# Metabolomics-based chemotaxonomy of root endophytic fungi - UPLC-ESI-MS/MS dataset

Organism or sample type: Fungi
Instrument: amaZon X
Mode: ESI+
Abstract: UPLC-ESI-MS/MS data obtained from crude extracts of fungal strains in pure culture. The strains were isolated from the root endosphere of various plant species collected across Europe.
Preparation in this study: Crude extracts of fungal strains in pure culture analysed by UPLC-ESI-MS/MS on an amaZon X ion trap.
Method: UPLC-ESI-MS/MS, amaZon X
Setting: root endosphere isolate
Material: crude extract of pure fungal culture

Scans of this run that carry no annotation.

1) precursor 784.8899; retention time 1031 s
230.9593 254
248.1488 287
335.0846 825
372.9907 274
389.8340 197
393.0008 404
447.9907 382
502.1409 778
503.0651 316
504.1324 249
520.1664 999
522.0697 173
579.3032 184
580.4282 238
588.2098 408
594.1776 167
601.3654 242
701.2844 223
703.3743 570
709.2407 608
724.5562 270
725.3026 210
725.6198 206
741.4285 191
742.5844 316
764.4241 351
765.3746 629
766.2410 289
767.4741 821
768.1160 274
768.5871 330
779.5533 232
781.3342 240
781.6829 201
782.4617 303
782.6094 195

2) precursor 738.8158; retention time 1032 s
259.1053 180
260.2003 51
276.1166 457
277.1694 132
300.1627 101
301.1845 41
396.1432 100
558.3981 999
559.4098 187
560.4523 426
561.4473 70
576.3699 367
577.3975 99

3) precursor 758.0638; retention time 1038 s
576.4443 230
577.4564 89
738.4926 999
739.4664 428
740.4841 155

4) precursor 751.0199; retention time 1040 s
235.9265 107
426.2090 64
437.2714 72
438.3340 61
451.0215 95
467.8651 54
470.2230 999
471.1406 216
472.3030 100
480.1888 786
481.0934 106
481.3206 48
482.1158 72
488.1893 938
489.2279 178
494.3972 43
498.2709 153
509.4901 59
552.4591 85
573.4905 137
619.4023 264
631.6782 194
633.3968 96
669.3063 158
692.5533 123
706.3965 72
709.2835 887
710.2531 992
711.3425 446
731.7088 66
734.6470 45

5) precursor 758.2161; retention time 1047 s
502.1159 52
559.4594 52
576.4203 298
577.3986 102
578.6288 64
594.2141 52
595.6185 124
737.7432 42
738.0237 99
738.4716 999
738.7401 80
739.5253 877
740.5007 335

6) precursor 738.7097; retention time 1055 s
259.2087 120
260.0854 106
260.2759 146
276.1385 255
277.2059 75
300.0420 190
312.2714 56
340.1921 42
340.9926 152
343.0235 59
396.0428 155
397.3758 55
457.1949 46
475.2092 53
480.1779 49
481.2713 46
482.3968 166
546.4908 118
549.4590 91
558.3245 999
559.4541 281
560.4244 205
561.3658 95
576.3102 133
577.3710 81
598.3780 43
616.2475 62
667.4312 74
691.2100 46

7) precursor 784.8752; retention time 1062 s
298.1425 58
331.8651 240
377.1467 167
381.9796 166
487.2409 339
515.2401 198
623.1468 586
640.3967 466
687.3124 191
710.2444 454
735.1793 381
740.1784 445
743.8016 108
756.5845 999
764.3023 299
768.3655 366

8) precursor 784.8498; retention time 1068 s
494.8872 305
529.3335 155
611.5222 77
702.8844 999
703.9330 526
704.0852 192
712.5851 158
717.5853 837
